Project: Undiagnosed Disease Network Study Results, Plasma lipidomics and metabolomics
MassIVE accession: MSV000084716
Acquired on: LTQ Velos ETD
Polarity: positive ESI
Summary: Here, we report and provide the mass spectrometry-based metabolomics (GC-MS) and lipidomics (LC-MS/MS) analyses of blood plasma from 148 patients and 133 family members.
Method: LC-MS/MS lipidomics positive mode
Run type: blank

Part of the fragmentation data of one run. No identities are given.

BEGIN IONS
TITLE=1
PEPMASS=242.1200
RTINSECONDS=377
225.1505 9
224.0688 100
223.1237 65
214.1020 7
212.8329 5
201.0459 19
200.0351 12
199.2224 15
198.0309 4
197.0064 4
196.1922 21
192.1194 5
185.1347 4
182.0480 66
181.0252 4
169.0279 13
141.9957 8
141.1039 5
139.9017 7
113.1079 6
106.9937 6
81.0781 19
59.9783 14
END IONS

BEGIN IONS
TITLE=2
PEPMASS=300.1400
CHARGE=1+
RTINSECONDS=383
284.1686 26
283.1847 100
268.2169 20
264.2424 5
259.0265 19
247.2370 22
242.0288 11
240.9994 10
239.9809 36
200.1489 4
168.1532 26
132.0503 4
114.0938 11
END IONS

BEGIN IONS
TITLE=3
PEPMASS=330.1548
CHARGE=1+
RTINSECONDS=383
330.1554 100
269.2671 3
268.2635 12
258.0977 1
186.0581 13
145.1044 8
END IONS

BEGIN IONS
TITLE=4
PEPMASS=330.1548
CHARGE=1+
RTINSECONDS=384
312.3344 5
311.2694 3
270.0260 3
269.2628 33
268.2674 100
186.0989 7
145.1424 3
END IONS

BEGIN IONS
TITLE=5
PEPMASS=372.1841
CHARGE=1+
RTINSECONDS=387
372.1819 57
356.6938 5
356.0837 100
354.2195 12
353.1839 4
344.3944 3
339.2807 2
327.1604 3
316.1812 3
314.2222 2
312.3586 3
311.2153 2
286.9825 5
269.2988 8
268.2466 6
260.2398 6
253.2339 3
186.0701 3
177.1527 3
END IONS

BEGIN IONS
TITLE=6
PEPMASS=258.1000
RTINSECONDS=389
247.7955 16
241.2245 100
239.1871 11
227.7386 10
226.1121 10
217.0026 18
216.2104 4
201.1471 12
200.1978 9
198.1301 12
197.1118 4
186.1020 19
181.2004 3
172.1152 4
161.0490 2
119.0880 8
END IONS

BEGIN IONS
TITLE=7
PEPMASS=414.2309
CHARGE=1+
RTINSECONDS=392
405.8924 19
397.3469 100
396.2524 34
395.3481 22
377.8298 4
372.7172 8
371.1825 5
369.3626 6
367.8391 4
357.2499 29
356.0657 17
355.0192 13
354.1147 9
353.3551 9
332.8997 5
332.0173 6
329.1217 9
328.2762 5
313.2696 4
302.2340 10
301.2441 62
299.2648 4
287.1218 4
262.9934 4
243.1764 4
221.1628 4
185.7967 5
178.2072 5
END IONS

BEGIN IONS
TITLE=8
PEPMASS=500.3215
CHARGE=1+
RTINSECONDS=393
491.4565 12
483.3213 100
482.3201 30
481.1308 6
465.2934 5
464.2312 9
442.7269 8
441.8173 15
440.8871 7
440.0681 24
437.1531 8
418.9395 8
415.0383 26
385.2610 6
362.3307 13
357.3416 6
350.9477 4
133.0816 4
END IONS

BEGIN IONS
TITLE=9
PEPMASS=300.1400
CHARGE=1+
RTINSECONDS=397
282.2771 98
272.8901 23
258.2586 19
242.2335 34
240.0913 100
230.0033 23
215.1039 10
211.0968 20
199.1473 36
164.9325 16
141.9913 6
128.9929 7
END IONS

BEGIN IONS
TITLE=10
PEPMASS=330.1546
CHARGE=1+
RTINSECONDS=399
315.2332 12
313.2750 65
312.1990 48
311.2239 26
301.2771 8
297.9490 14
279.2747 14
273.2396 8
272.2563 55
271.1385 25
270.3302 61
269.2578 31
268.2587 58
257.9977 14
249.2307 12
244.9549 14
216.9468 9
215.2672 10
214.1382 13
210.9854 11
209.1211 10
195.1712 10
187.1169 22
186.0392 100
177.1501 12
149.1922 9
137.8715 8
128.9668 16
END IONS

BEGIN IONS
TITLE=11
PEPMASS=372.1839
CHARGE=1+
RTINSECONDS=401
356.8728 5
356.0886 28
355.3006 49
354.3301 100
353.4272 14
336.3827 17
331.0715 12
329.3379 18
316.2590 20
315.1120 10
314.0862 10
313.2878 12
311.9883 12
311.2235 6
309.3601 11
287.0316 20
284.0541 8
283.3160 14
281.1744 5
269.3337 12
268.2815 27
260.2652 14
259.2903 9
233.0881 6
209.0505 8
187.1374 15
186.1049 16
177.2278 8
END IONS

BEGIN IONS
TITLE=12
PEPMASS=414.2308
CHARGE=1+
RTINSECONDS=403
405.9171 9
397.3403 100
396.2628 25
395.4736 18
384.9786 3
378.0923 5
371.3445 5
370.2080 5
357.0897 32
356.2715 7
354.9957 5
354.1217 13
353.3787 6
339.2017 4
337.1989 4
333.0014 8
331.9471 4
330.0807 3
329.0371 5
325.1962 4
314.9094 11
313.8279 6
302.2281 18
301.2759 33
295.9044 4
284.1502 4
273.3306 3
199.1862 3
END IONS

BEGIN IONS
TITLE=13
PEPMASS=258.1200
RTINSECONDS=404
241.2400 66
240.2410 100
239.2526 36
234.9605 7
216.1015 8
213.1983 9
212.2350 6
201.0035 4
197.9352 23
186.1110 10
184.1730 4
169.0982 6
154.1169 10
152.1884 10
113.0471 12
83.1035 4
81.0857 20
57.9557 14
END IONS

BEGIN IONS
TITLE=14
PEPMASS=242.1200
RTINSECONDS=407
225.1748 60
224.1981 100
223.1451 23
201.0177 69
200.1106 43
199.1441 52
182.1111 100
181.1223 41
168.0345 27
138.1665 6
135.0909 8
130.1442 34
125.1651 8
116.1013 12
81.1081 7
74.0953 4
END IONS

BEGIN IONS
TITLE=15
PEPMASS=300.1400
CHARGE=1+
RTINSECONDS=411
285.1844 32
283.2745 67
282.1965 100
279.9917 8
264.9086 35
255.9929 34
240.1042 56
225.2002 21
214.9523 6
200.1262 43
199.1659 20
93.1211 18
END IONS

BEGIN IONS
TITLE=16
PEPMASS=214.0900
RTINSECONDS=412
197.1252 49
196.1214 100
179.0457 9
172.1072 9
168.1301 15
158.1047 35
154.0226 22
128.1490 10
97.0221 4
END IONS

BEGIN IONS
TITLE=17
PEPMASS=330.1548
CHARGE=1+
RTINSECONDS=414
313.1581 73
312.1673 66
311.3096 55
303.1023 10
294.9876 24
294.1347 28
288.7949 26
272.2578 44
271.2680 13
270.1586 84
269.2863 49
268.2628 100
258.1397 42
254.0177 22
253.0230 21
252.0339 12
251.1202 23
248.0068 32
245.0375 47
218.0681 15
214.0330 10
213.2143 14
210.8333 11
187.2342 13
186.0894 81
159.1576 10
145.0887 33
129.1315 11
END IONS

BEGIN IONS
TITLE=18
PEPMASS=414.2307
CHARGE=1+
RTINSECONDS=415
405.6727 14
397.3614 100
396.2336 28
395.4246 16
372.2693 4
369.9480 6
368.8416 3
357.0836 22
355.9954 10
354.8687 7
353.9156 9
341.2888 3
332.1634 6
330.0996 3
329.0722 19
325.3983 5
317.0539 3
302.1441 12
301.1495 37
295.2106 5
287.1630 4
282.2744 5
271.2400 5
270.2321 5
263.0488 5
247.1786 3
230.2162 3
191.1524 3
END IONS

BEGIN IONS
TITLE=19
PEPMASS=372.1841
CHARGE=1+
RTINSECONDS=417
355.3234 81
354.3343 100
353.2382 30
336.1920 17
330.2340 24
328.3345 12
327.2488 16
316.2518 17
315.0398 14
314.3513 46
312.1615 36
311.1464 15
310.2566 14
295.1307 11
291.1051 13
286.8608 66
283.2889 89
269.1872 17
268.2221 33
263.2534 12
260.2682 12
255.2980 14
253.1772 32
186.0774 21
178.1431 21
147.0956 16
129.0139 17
111.0188 16
END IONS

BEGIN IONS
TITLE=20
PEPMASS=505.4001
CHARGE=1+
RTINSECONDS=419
505.3994 7
453.8837 4
386.1827 14
385.1783 100
372.1704 6
371.1626 30
367.1187 4
362.9262 4
329.6801 3
319.7111 4
210.9337 3
175.1320 7
174.1271 12
164.9205 65
156.9481 5
142.9484 4
128.9535 20
93.8792 4
END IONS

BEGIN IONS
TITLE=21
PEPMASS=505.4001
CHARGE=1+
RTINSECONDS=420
496.9586 57
488.3417 56
487.2906 80
485.9366 11
469.1685 10
463.3972 10
461.8510 9
460.9952 25
448.0616 13
447.3229 43
446.6753 36
445.0161 75
429.4887 16
424.1441 10
423.0582 38
420.9833 29
419.8403 10
417.2769 13
405.3209 9
386.4003 41
385.2296 100
371.4553 16
369.3715 10
365.2405 9
357.1828 9
339.0096 9
175.1099 14
174.1763 21
END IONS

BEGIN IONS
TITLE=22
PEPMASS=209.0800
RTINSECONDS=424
191.0361 78
167.0415 49
149.0132 100
END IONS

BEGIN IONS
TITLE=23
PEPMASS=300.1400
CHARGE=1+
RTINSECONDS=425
283.1141 100
257.1815 19
244.0964 27
242.1296 56
240.9495 5
240.1084 56
216.0203 18
212.2391 35
210.1765 11
209.2571 8
185.0389 7
169.1781 12
163.1623 17
106.0789 15
END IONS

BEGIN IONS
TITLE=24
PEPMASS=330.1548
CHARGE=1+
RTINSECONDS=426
313.0660 38
312.2784 68
311.2419 54
295.2779 11
286.1103 7
274.0882 9
273.0816 10
272.0414 43
270.1427 56
269.2668 62
259.0784 8
258.0670 21
256.0592 13
255.1949 24
252.9442 9
248.1947 20
247.1700 15
245.0481 11
243.9059 28
229.1271 11
228.0229 11
211.0578 16
191.1757 10
187.0932 10
186.0698 100
176.1446 12
145.1678 23
109.1028 10
END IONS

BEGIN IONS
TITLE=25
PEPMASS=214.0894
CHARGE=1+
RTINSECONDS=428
197.0149 37
196.0846 100
180.1366 5
173.0638 14
172.1605 47
170.1564 15
166.8315 9
157.1846 16
146.1587 21
137.1727 6
109.1260 7
57.9861 16
END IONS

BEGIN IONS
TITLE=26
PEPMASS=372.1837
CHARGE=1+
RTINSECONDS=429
356.0600 100
355.2813 34
354.3710 96
353.4118 13
330.3341 13
328.2458 16
327.3264 21
316.2090 16
315.1412 21
313.1287 18
311.9529 42
296.2124 12
294.9632 23
290.0302 17
286.9329 25
286.0455 11
283.3498 87
269.2854 39
260.2672 15
259.2925 11
253.0831 14
242.2532 11
230.2936 10
187.2186 12
186.1693 11
177.1714 11
147.0410 10
133.0676 28
END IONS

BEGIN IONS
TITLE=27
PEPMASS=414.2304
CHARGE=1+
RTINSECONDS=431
405.8315 17
397.4205 100
396.3426 44
395.2296 17
378.2679 6
372.3213 5
369.8098 6
357.2657 34
356.4060 22
355.0919 10
333.0260 13
329.1322 11
325.3365 4
315.2288 5
314.2205 4
302.1663 32
301.1256 86
298.9384 4
274.2158 4
271.1964 8
265.1937 4
262.9294 7
253.1736 5
239.0884 7
213.1978 5
185.2165 4
171.0020 4
161.0321 4
END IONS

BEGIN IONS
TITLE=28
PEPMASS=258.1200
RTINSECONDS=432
240.2683 36
186.0583 100
END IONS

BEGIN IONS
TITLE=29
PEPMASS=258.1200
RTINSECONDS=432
243.9040 7
241.2345 100
239.1392 14
234.9038 9
229.2439 11
223.1406 2
219.9381 5
216.9693 39
214.1718 18
213.0864 12
198.0671 15
187.2332 4
186.1095 3
185.0975 3
170.2074 2
169.1858 2
164.9763 2
162.0747 13
158.0511 6
155.0327 3
153.1341 8
151.0815 7
129.1607 13
113.1210 5
80.9964 4
57.9787 22
END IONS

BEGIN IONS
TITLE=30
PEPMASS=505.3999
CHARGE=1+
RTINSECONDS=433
446.8533 7
391.0325 5
386.1805 12
385.1783 100
372.1686 7
371.1622 35
344.4109 4
284.2466 5
280.8994 7
265.7027 4
255.7684 5
175.1327 8
174.1277 22
164.9205 67
156.9492 6
142.9479 8
134.9476 5
128.9534 25
101.0695 5
END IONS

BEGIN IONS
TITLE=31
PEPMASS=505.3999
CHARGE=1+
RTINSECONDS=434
497.3121 32
496.1692 22
488.2874 31
487.2870 100
486.5673 17
475.2247 13
470.1104 12
469.2291 16
460.3817 13
446.8356 45
445.1813 62
423.9929 10
422.8310 47
421.0467 17
419.9476 30
417.2354 12
393.0921 14
387.0282 15
386.1255 13
385.1066 89
371.1557 19
364.8755 10
332.3039 22
331.1901 11
320.7726 10
175.0576 13
174.1073 23
165.0002 11
END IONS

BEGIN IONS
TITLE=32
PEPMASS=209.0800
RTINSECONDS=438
191.0300 86
182.2054 2
167.0328 49
148.9892 100
END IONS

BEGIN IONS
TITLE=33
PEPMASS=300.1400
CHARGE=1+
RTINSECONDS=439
282.2256 100
277.2533 20
273.0606 8
268.1325 6
267.3296 19
265.0622 28
259.2111 11
243.1364 21
240.1059 84
199.2165 6
183.1323 6
177.1513 6
174.1197 10
163.8949 13
132.1052 17
128.9864 11
114.0925 6
108.1494 5
END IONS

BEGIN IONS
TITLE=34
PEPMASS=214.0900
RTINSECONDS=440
210.9398 7
197.2227 100
196.0902 36
179.1768 29
172.1405 16
169.2039 13
168.1156 38
158.1623 9
154.1736 10
148.1436 19
130.0043 12
123.1039 14
116.0786 12
99.1043 4
57.8880 17
END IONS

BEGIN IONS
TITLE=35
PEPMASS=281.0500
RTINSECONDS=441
281.0512 100
265.0204 1
164.9207 1
150.0261 1
104.9925 1
END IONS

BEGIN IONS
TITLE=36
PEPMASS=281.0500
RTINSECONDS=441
264.2875 10
263.1597 43
249.1289 3
239.1701 8
236.1885 3
223.2063 2
222.2137 5
221.2404 12
207.1236 100
206.0984 32
205.1108 18
196.9772 2
196.1384 2
195.0251 3
181.2287 8
179.0253 6
169.0519 2
163.1909 4
151.0972 13
149.9494 3
148.9650 7
142.1230 3
121.1567 2
109.1354 2
105.0275 6
END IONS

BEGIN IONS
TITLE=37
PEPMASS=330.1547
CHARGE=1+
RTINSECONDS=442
313.2057 54
312.1611 99
295.2630 34
293.3173 13
288.7303 13
287.2029 17
286.0037 17
272.1462 46
270.0908 55
269.2692 64
268.3142 88
265.9968 21
258.2246 32
257.1986 12
253.9886 21
249.2720 19
248.0381 56
247.0521 16
244.9307 73
214.0803 26
192.2172 14
188.2058 11
187.1577 37
185.9912 100
185.0769 17
171.0498 12
145.0879 26
136.1605 16
END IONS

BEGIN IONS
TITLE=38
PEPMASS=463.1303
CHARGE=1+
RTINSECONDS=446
433.5151 9
429.4900 12
414.1366 11
343.1331 23
322.9082 25
264.9210 13
164.9209 34
144.9265 11
138.1193 9
128.9535 100
END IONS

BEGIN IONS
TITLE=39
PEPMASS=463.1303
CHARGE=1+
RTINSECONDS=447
454.7961 15
447.0182 5
446.1372 42
445.3681 100
444.3315 26
431.3408 12
430.2832 6
428.3477 5
422.1336 8
421.2893 4
419.1352 17
418.4626 6
405.2411 39
403.2484 39
383.4494 10
381.0123 23
379.6764 7
378.8543 8
377.8627 14
377.1923 6
376.2226 6
370.7523 5
367.1025 5
343.2675 9
323.1358 4
320.9669 5
315.2755 6
155.1241 5
END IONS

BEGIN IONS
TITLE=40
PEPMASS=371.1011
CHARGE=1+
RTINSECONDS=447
355.0701 88
339.0391 4
328.0822 3
299.0625 3
285.0097 69
281.0511 12
268.9782 2
266.9991 100
149.0450 6
133.0860 4
128.9534 3
END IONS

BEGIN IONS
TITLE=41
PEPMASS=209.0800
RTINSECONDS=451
190.9922 87
167.0078 50
148.9916 100
END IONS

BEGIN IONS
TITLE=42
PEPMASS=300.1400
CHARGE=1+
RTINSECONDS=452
284.0573 10
269.2968 10
264.0767 12
257.9414 7
241.9391 13
241.1850 8
240.0787 100
224.9848 24
221.8280 9
221.1619 25
200.1198 16
195.0726 11
141.9886 33
136.0974 5
125.1595 7
107.0046 9
END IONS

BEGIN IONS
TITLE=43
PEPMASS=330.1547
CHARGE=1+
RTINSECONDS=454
313.2769 53
312.2934 42
311.2804 72
288.0421 19
285.8817 8
285.1058 12
273.1374 8
270.1267 23
258.2090 23
254.0782 12
249.1466 9
248.0486 19
245.0651 37
243.8987 7
213.2395 15
212.1284 9
207.1756 21
205.0935 11
187.0728 12
186.1909 100
183.1250 13
175.1956 11
162.0327 16
158.9970 9
145.1178 14
123.1440 11
97.0800 9
73.0923 9
END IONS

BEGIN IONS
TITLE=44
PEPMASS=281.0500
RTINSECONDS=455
281.0512 100
274.0580 3
164.9211 11
150.0255 4
149.0228 4
104.9924 4
END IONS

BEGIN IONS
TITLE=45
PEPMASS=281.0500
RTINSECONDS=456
263.3237 73
258.0748 4
239.0349 6
238.2447 3
235.2931 14
223.1006 15
222.1911 7
221.1856 8
217.2534 3
211.1744 4
207.1624 100
206.1046 50
205.0285 19
199.0997 3
198.1815 5
193.2432 5
179.2288 4
167.1017 4
165.0422 8
152.0616 3
151.1242 18
150.0682 20
149.0424 13
142.1435 5
123.1277 4
105.0953 12
97.1194 5
95.0603 6
END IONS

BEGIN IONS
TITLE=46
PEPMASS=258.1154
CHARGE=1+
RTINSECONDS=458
241.0102 100
240.2740 36
239.0999 4
235.0217 9
230.2664 12
225.9367 6
222.0357 9
216.9810 60
216.0589 6
214.9426 11
213.1074 10
212.0961 7
200.0367 4
199.2467 20
198.0815 11
197.1765 18
186.0699 5
183.0446 4
174.2097 4
173.1416 3
149.8870 3
106.1254 3
104.1393 17
END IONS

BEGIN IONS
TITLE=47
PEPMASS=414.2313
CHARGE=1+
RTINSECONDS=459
406.1060 20
404.8880 9
397.3521 91
396.4759 55
379.0692 7
371.0971 12
369.2804 15
357.1800 33
356.1141 23
355.1335 11
353.8765 25
332.9433 8
332.0862 16
328.9532 33
327.1294 14
313.2704 14
302.2618 19
301.1434 100
298.8148 7
297.1642 9
282.1874 9
281.3301 7
273.2869 6
270.3075 10
262.9877 9
172.1371 7
129.0561 7
111.0621 8
END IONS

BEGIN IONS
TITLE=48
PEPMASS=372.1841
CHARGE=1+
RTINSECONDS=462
356.1003 97
355.2740 51
354.3452 100
340.2606 20
335.9133 12
335.1051 13
329.1432 43
327.2117 13
316.2285 17
314.9231 17
314.2527 14
313.2125 19
312.2566 31
290.9723 20
290.1266 11
286.9400 90
273.3209 14
271.1439 11
268.3013 38
260.2985 54
259.3249 15
257.1760 14
240.2611 22
227.1779 15
177.1786 18
134.0616 14
133.1701 28
129.0943 22
END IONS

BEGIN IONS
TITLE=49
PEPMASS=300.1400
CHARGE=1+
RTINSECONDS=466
283.2158 100
282.1649 66
272.2683 5
263.8353 16
259.1136 26
258.2850 13
255.0282 15
244.2020 12
240.0882 54
225.1484 17
216.1088 14
180.0089 22
168.1238 11
152.1225 22
123.0531 9
99.1166 5
END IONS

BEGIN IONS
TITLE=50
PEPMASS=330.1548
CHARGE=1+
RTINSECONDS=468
320.7500 7
313.2320 22
312.3644 50
301.0177 7
297.2712 6
289.1093 14
287.9785 11
279.0390 12
274.2062 17
273.1007 19
272.1943 61
270.2236 41
269.2439 32
258.1456 6
248.0003 24
230.0937 5
227.2212 10
211.2407 5
187.1655 13
186.0473 100
181.9712 22
176.2258 6
139.1715 11
129.0285 14
124.0451 6
120.0515 7
111.1478 5
97.0211 6
END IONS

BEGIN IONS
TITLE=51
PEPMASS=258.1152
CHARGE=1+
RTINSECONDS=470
241.1758 50
240.2531 100
239.1638 39
226.1904 8
222.8232 10
217.0898 21
216.0525 32
203.0797 8
202.2363 14
198.1176 36
196.9716 7
186.0290 38
175.1989 35
171.1259 7
168.1319 14
145.0019 4
123.1109 8
71.0001 19
END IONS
